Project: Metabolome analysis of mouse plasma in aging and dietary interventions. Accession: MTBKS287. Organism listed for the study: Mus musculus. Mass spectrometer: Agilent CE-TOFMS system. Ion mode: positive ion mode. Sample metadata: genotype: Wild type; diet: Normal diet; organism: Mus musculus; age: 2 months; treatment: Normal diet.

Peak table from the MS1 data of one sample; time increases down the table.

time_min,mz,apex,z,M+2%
14.50,425.213,6.9e3,-,-
14.50,64.971,2.5e3,-,-
14.51,68.021,3.9e3,-,-
14.51,295.154,3.8e3,-,-
14.54,87.080,2.6e3,-,-
14.55,66.160,1.3e4,-,-
14.55,67.223,3.0e3,-,-
14.57,66.681,4.2e3,-,-
14.58,67.171,3.4e3,-,-
14.58,67.200,3.2e3,-,-
14.59,184.170,1.2e4,-,-
14.59,66.964,3.2e3,-,-
14.59,64.985,2.8e3,-,-
14.60,66.230,8.0e3,-,-
14.60,51.106,2.6e3,-,-
14.64,66.277,6.9e3,-,-
14.64,92.065,2.5e3,-,-
14.66,112.039,4.1e3,-,-
14.66,189.124,3.2e3,-,-
14.68,66.563,4.7e3,-,-
14.68,162.996,2.6e3,-,-
14.71,66.681,4.2e3,-,-
14.73,68.017,3.8e3,-,-
14.73,67.021,3.2e3,-,-
14.76,134.997,6.1e3,-,-
14.76,84.961,2.8e3,-,-
14.77,135.002,6.4e3,-,-
14.80,66.380,6.2e3,-,-
14.81,107.069,3.8e3,-,-
14.84,385.291,2.9e3,-,-
14.84,457.353,2.8e3,-,-
14.86,65.939,9.3e3,-,-
14.87,425.213,6.5e3,-,-
14.87,66.333,6.3e3,-,-
14.87,165.059,3.5e3,-,-
14.89,116.986,4.6e3,-,-
14.89,68.073,2.7e3,-,-
14.90,158.155,1.2e4,1,-
14.90,243.182,2.7e3,-,-
14.90,164.985,2.5e3,-,-
14.94,67.313,2.7e3,-,-
14.95,65.958,9.0e3,-,-
14.95,66.747,3.8e3,-,-
14.96,66.601,4.6e3,-,-
14.96,67.398,2.7e3,-,-
14.97,65.996,8.8e3,-,-
14.98,66.507,5.1e3,-,-
14.98,66.770,3.8e3,-,-
14.99,66.549,4.9e3,-,-
14.99,64.017,4.1e3,-,-
14.99,297.245,2.5e3,-,-
15.00,66.230,8.3e3,-,-
15.01,68.076,2.6e3,-,-
15.01,67.361,2.5e3,-,-
15.03,68.022,3.8e3,-,-
15.04,66.028,8.8e3,-,-
15.04,134.997,3.9e3,-,-
15.05,67.167,4.2e3,-,-
15.05,184.170,3.0e3,-,-
15.07,65.953,9.5e3,-,-
15.08,67.295,2.5e3,-,-
15.09,68.072,2.5e3,-,-
15.10,74.135,2.6e3,-,-
15.13,67.356,2.5e3,-,-
15.19,66.024,8.6e3,-,-
15.20,66.212,9.5e3,-,-
15.20,66.347,6.3e3,-,-
15.20,134.997,5.5e3,-,-
15.20,116.997,5.0e3,-,-
15.24,66.309,6.9e3,-,-
15.24,66.408,5.8e3,-,-
15.27,66.690,4.2e3,-,-
15.27,87.080,2.6e3,-,-
15.29,66.568,4.5e3,-,-
15.29,68.019,3.9e3,-,-
15.29,267.229,2.5e3,-,-
15.30,116.986,4.6e3,-,-
15.30,457.346,2.9e3,-,-
15.31,116.996,4.7e3,-,-
15.31,83.149,3.3e3,-,-
15.33,66.888,3.4e3,-,-
15.35,107.069,3.7e3,-,-
15.36,65.968,8.9e3,-,-
15.37,68.076,2.8e3,-,-
15.41,67.002,3.3e3,-,-
15.41,67.025,3.1e3,-,-
15.41,385.291,2.8e3,-,-
15.43,64.019,4.0e3,-,-
15.43,164.984,2.6e3,-,-
15.44,153.030,6.6e3,-,-
15.44,162.996,5.3e3,-,-
15.45,97.171,6.7e3,-,-
15.45,182.033,3.0e3,-,-
15.45,93.052,2.5e3,-,-
15.46,66.785,3.7e3,-,-
15.47,66.230,8.0e3,-,-
15.48,297.246,2.8e3,-,-
15.50,66.813,3.7e3,-,-
15.51,165.059,3.2e3,-,-
15.53,135.002,5.7e3,-,-
15.55,68.018,4.1e3,-,-
15.55,107.072,4.1e3,-,-
15.56,311.254,4.7e3,-,-
15.56,68.023,3.9e3,-,-
15.59,425.213,6.7e3,-,-
15.63,116.986,4.6e3,-,-
15.65,117.092,1.0e4,-,-
15.65,216.197,3.4e3,-,-
15.66,67.162,3.4e3,-,-
15.66,66.917,3.3e3,-,-
15.67,65.827,1.1e4,-,-
15.68,107.069,3.6e3,-,-
15.69,297.239,2.7e3,-,-
15.71,66.277,7.2e3,-,-
15.74,151.045,8.3e3,1,-
15.74,134.997,8.0e3,-,-
15.74,219.055,6.5e3,-,-
15.74,162.991,5.4e3,-,-
15.74,369.302,4.7e3,-,-
15.74,165.063,3.7e3,-,-
15.74,84.962,3.5e3,-,-
15.76,104.071,6.1e3,-,-
15.78,66.347,6.4e3,-,-
15.80,83.149,2.8e3,-,-
15.81,151.090,4.6e3,-,-
15.83,66.413,6.1e3,-,-
15.84,66.230,8.6e3,-,-
15.85,65.968,9.2e3,-,-
15.85,66.441,5.5e3,-,-
15.86,457.354,2.8e3,-,-
15.88,97.170,3.7e3,-,-
15.90,65.883,1.0e4,-,-
15.90,107.073,3.3e3,-,-
15.94,134.997,4.9e3,-,-
15.94,162.991,4.3e3,-,-
15.94,66.719,4.1e3,-,-
15.94,84.963,2.5e3,-,-
15.95,64.017,4.3e3,-,-
15.95,165.059,3.8e3,-,-
15.96,65.991,8.7e3,-,-
15.98,107.069,4.0e3,-,-
15.99,67.389,2.5e3,-,-
16.01,425.213,6.6e3,-,-
16.01,66.690,4.3e3,-,-
16.01,67.294,2.9e3,-,-
16.03,67.138,4.5e3,-,-
16.04,65.846,1.1e4,-,-
16.04,68.076,2.5e3,-,-
16.05,66.493,5.5e3,-,-
16.05,68.023,4.1e3,-,-
16.05,67.361,2.5e3,-,-
16.07,64.980,2.7e3,-,-
16.10,107.073,3.8e3,-,-
16.10,67.408,2.5e3,-,-
16.15,425.220,6.5e3,1,-
16.16,135.002,5.2e3,-,-
16.16,67.025,3.2e3,-,-
16.17,66.738,3.7e3,-,-
16.19,152.126,3.0e3,-,-
16.19,197.229,2.5e3,-,-
16.20,197.224,2.5e3,-,-
16.24,182.038,2.7e3,-,-
16.24,67.370,2.5e3,-,-
16.26,68.019,4.1e3,-,-
16.27,457.353,2.8e3,-,-
16.27,117.007,2.7e3,-,-
16.29,66.181,1.2e4,-,-
16.29,67.021,3.3e3,-,-
16.30,246.210,3.0e3,-,-
16.31,66.549,5.0e3,-,-
16.31,246.205,2.8e3,-,-
16.31,87.080,2.7e3,-,-
16.33,65.963,9.3e3,-,-
16.34,107.063,6.1e3,-,-
16.35,240.145,4.7e3,-,-
16.36,67.138,4.2e3,-,-
16.36,84.962,2.7e3,-,-
16.39,66.196,9.4e3,-,-
16.41,65.874,1.1e4,-,-
16.41,66.230,8.4e3,-,-
16.41,66.333,6.6e3,-,-
16.43,68.020,4.2e3,-,-
16.43,66.945,3.2e3,-,-
16.43,68.068,2.6e3,-,-
16.45,72.082,6.1e3,-,-
16.45,134.996,5.4e3,-,-
16.45,140.068,2.7e3,-,-
16.46,252.181,6.6e3,-,-
16.47,217.156,3.8e3,-,-
16.47,66.756,3.7e3,-,-
16.47,66.964,3.1e3,-,-
16.55,107.069,3.9e3,-,-
16.57,457.347,2.5e3,-,-
16.58,64.980,2.7e3,-,-
16.59,66.024,8.8e3,-,-
16.59,66.700,4.4e3,-,-
16.60,66.253,7.8e3,-,-
16.60,162.995,3.3e3,-,-
16.61,65.996,8.7e3,-,-
16.68,182.033,2.8e3,-,-
16.68,258.210,2.8e3,-,-
16.69,165.004,2.5e3,-,-
16.70,165.059,3.3e3,-,-
16.70,97.211,2.6e3,-,-
16.74,66.296,6.7e3,-,-
16.74,425.213,6.7e3,-,-
16.75,116.986,4.7e3,-,-
16.75,66.606,4.6e3,-,-
16.79,66.182,1.2e4,-,-
16.79,66.005,8.5e3,-,-
16.79,67.361,2.7e3,-,-
16.80,74.135,2.7e3,-,-
16.81,266.200,3.1e3,-,-
16.81,83.149,2.9e3,-,-
16.86,66.024,8.6e3,-,-
16.86,97.216,2.6e3,-,-
16.87,162.991,4.7e3,-,-
16.87,87.084,2.6e3,-,-
16.88,116.986,4.9e3,-,-
16.89,135.002,6.0e3,-,-
16.89,84.962,3.3e3,-,-
16.90,65.799,1.2e4,-,-
16.90,130.086,5.2e3,-,-
16.90,66.766,3.7e3,-,-
16.91,125.039,2.8e3,-,-
16.93,65.869,1.1e4,-,-
16.93,267.229,2.5e3,-,-
16.94,107.072,3.7e3,-,-
16.95,377.323,3.5e3,-,-
16.96,83.149,3.0e3,-,-
16.98,66.573,4.8e3,-,-
16.98,266.199,4.3e3,-,-
16.98,67.021,3.2e3,-,-
17.00,231.171,2.7e3,-,-
17.00,86.098,2.7e3,-,-
17.05,65.939,9.2e3,-,-
17.05,66.955,3.1e3,-,-
17.07,66.277,7.4e3,-,-
17.08,97.202,2.5e3,-,-
17.11,487.359,3.4e3,-,-
17.11,67.209,3.0e3,-,-
17.11,64.975,2.6e3,-,-
17.16,116.986,4.5e3,-,-
17.17,66.024,8.5e3,-,-
17.17,66.898,3.5e3,-,-
17.17,87.080,2.7e3,-,-
17.18,151.090,4.0e3,-,-
17.18,74.136,2.7e3,-,-
17.20,369.301,4.4e3,-,-
17.25,134.997,7.0e3,-,-
17.25,165.063,3.4e3,-,-
17.26,135.002,7.6e3,-,-
17.26,162.995,5.2e3,-,-
17.26,302.198,3.3e3,-,-
17.27,65.874,1.0e4,-,-
17.27,165.059,3.1e3,-,-
17.27,83.149,2.8e3,-,-
17.31,66.029,8.8e3,-,-
17.31,254.161,3.0e3,-,-
17.31,385.291,2.5e3,-,-
17.33,297.239,2.8e3,-,-
17.33,87.077,2.5e3,-,-
17.34,66.371,6.0e3,-,-
17.35,425.220,6.7e3,-,-
17.35,66.719,3.9e3,-,-
17.36,457.353,3.0e3,-,-
17.37,162.990,4.3e3,-,-
17.37,68.021,4.2e3,-,-
17.39,64.985,2.6e3,-,-
17.40,151.090,4.0e3,-,-
17.41,66.855,3.7e3,-,-
17.41,165.004,2.5e3,-,-
17.44,425.213,6.7e3,-,-
17.44,165.058,2.9e3,-,-
17.48,65.836,1.1e4,-,-
17.48,117.010,2.8e3,-,-
17.49,68.017,4.1e3,-,-
17.50,84.077,2.8e3,-,-
17.51,116.986,5.2e3,-,-
17.53,135.002,5.0e3,-,-
17.53,297.239,2.8e3,-,-
17.54,164.984,2.6e3,-,-
17.55,66.253,7.6e3,-,-
17.55,83.149,2.9e3,-,-
17.56,66.940,3.2e3,-,-
17.59,66.596,4.5e3,-,-
17.59,162.995,3.1e3,-,-
17.59,68.074,2.6e3,-,-
17.60,65.883,1.1e4,-,-
17.60,64.979,2.9e3,-,-
17.63,134.996,5.8e3,-,-
17.63,162.990,3.9e3,-,-
17.66,425.213,6.6e3,-,-
17.66,87.080,2.5e3,-,-
17.67,107.069,3.6e3,-,-
17.69,66.230,7.9e3,-,-
17.69,151.094,4.5e3,-,-
17.69,66.988,3.1e3,-,-
17.70,151.057,8.6e3,-,-
17.70,152.053,4.9e3,-,-
17.73,153.034,5.7e3,-,-
17.73,149.087,5.4e3,-,-
17.74,217.045,2.9e3,-,-
17.75,116.996,4.4e3,-,-
17.75,130.051,3.9e3,-,-
17.76,169.059,4.4e3,-,-
17.77,83.149,2.6e3,-,-
17.78,66.521,4.9e3,-,-
17.79,67.016,3.0e3,-,-
17.80,66.446,5.4e3,-,-
17.83,66.160,1.3e4,-,-
17.85,66.206,9.3e3,-,-
17.85,66.399,5.7e3,-,-
17.85,68.019,4.0e3,-,-
17.86,67.299,2.6e3,-,-
17.87,66.024,8.8e3,-,-
17.87,87.081,2.7e3,-,-
17.88,117.087,1.1e4,1,-
17.88,107.068,3.6e3,-,-
17.88,457.346,2.5e3,-,-
17.89,135.002,5.4e3,-,-
17.90,66.507,5.1e3,-,-
17.91,165.059,3.3e3,-,-
17.94,65.940,9.2e3,-,-
17.94,67.021,3.1e3,-,-
17.96,66.756,4.0e3,-,-
17.97,97.171,6.7e3,-,-
17.97,83.149,3.2e3,-,-
17.98,66.230,8.1e3,-,-
17.98,425.213,7.0e3,-,-
17.99,66.695,4.3e3,-,-
18.01,107.069,3.6e3,-,-
18.01,457.346,2.6e3,-,-
18.04,68.998,5.5e3,-,-
18.05,68.024,3.8e3,-,-
18.06,425.220,6.5e3,-,-
18.08,104.071,5.2e3,-,-
18.09,66.028,8.6e3,-,-
18.10,66.230,8.1e3,-,-
18.16,66.695,4.0e3,-,-
18.17,107.072,4.1e3,-,-
18.17,162.078,2.7e3,-,-
18.20,66.024,8.4e3,-,-
18.20,241.030,8.2e3,-,-
18.20,66.488,5.2e3,-,-
18.20,66.832,3.5e3,-,-
18.25,65.790,1.2e4,-,-
18.26,65.996,8.7e3,-,-
18.26,134.997,5.7e3,-,-
18.26,66.954,3.3e3,-,-
18.28,137.046,1.2e4,-,-
18.28,377.323,3.0e3,-,-
18.31,135.002,5.8e3,-,-
18.31,116.996,5.7e3,-,-
18.31,177.105,4.5e3,-,-
18.31,66.756,4.0e3,-,-
18.33,67.276,2.6e3,-,-
18.33,64.984,2.6e3,-,-
18.34,107.069,3.7e3,-,-
18.35,165.058,3.4e3,-,-
18.36,66.559,4.6e3,-,-
18.37,67.313,2.5e3,-,-
18.38,66.225,8.3e3,-,-
18.38,162.996,3.6e3,-,-
18.38,51.106,2.6e3,-,-
18.40,288.263,6.4e3,-,-
18.40,66.484,5.1e3,-,-
18.43,162.991,4.3e3,-,-
18.45,66.898,3.5e3,-,-
18.46,182.033,3.1e3,-,-
18.47,66.610,4.6e3,-,-
18.48,107.069,3.8e3,-,-
18.49,66.191,1.2e4,-,-
18.49,297.245,2.5e3,-,-
18.50,376.235,3.9e3,-,-
18.53,66.295,7.2e3,-,-
18.53,377.330,3.5e3,-,-
18.53,67.011,3.2e3,-,-
18.55,66.700,4.2e3,-,-
18.56,66.455,5.2e3,-,-
18.56,51.106,2.5e3,-,-
18.58,135.002,5.6e3,-,-
18.58,151.090,4.0e3,-,-
18.58,182.038,2.5e3,-,-
18.59,68.019,3.8e3,-,-
18.59,74.136,2.6e3,-,-
18.61,425.220,6.3e3,-,-
18.61,116.986,4.8e3,-,-
18.61,117.010,2.9e3,-,-
18.63,66.648,4.4e3,-,-
18.64,66.672,4.2e3,-,-
18.65,51.106,2.5e3,-,-
18.66,66.549,5.0e3,-,-
18.68,107.072,3.8e3,-,-
18.68,165.059,3.1e3,-,-
18.68,182.033,2.7e3,-,-
18.69,162.995,3.4e3,-,-
18.70,68.019,4.4e3,-,-
18.70,117.006,2.9e3,-,-
18.71,66.305,6.7e3,-,-
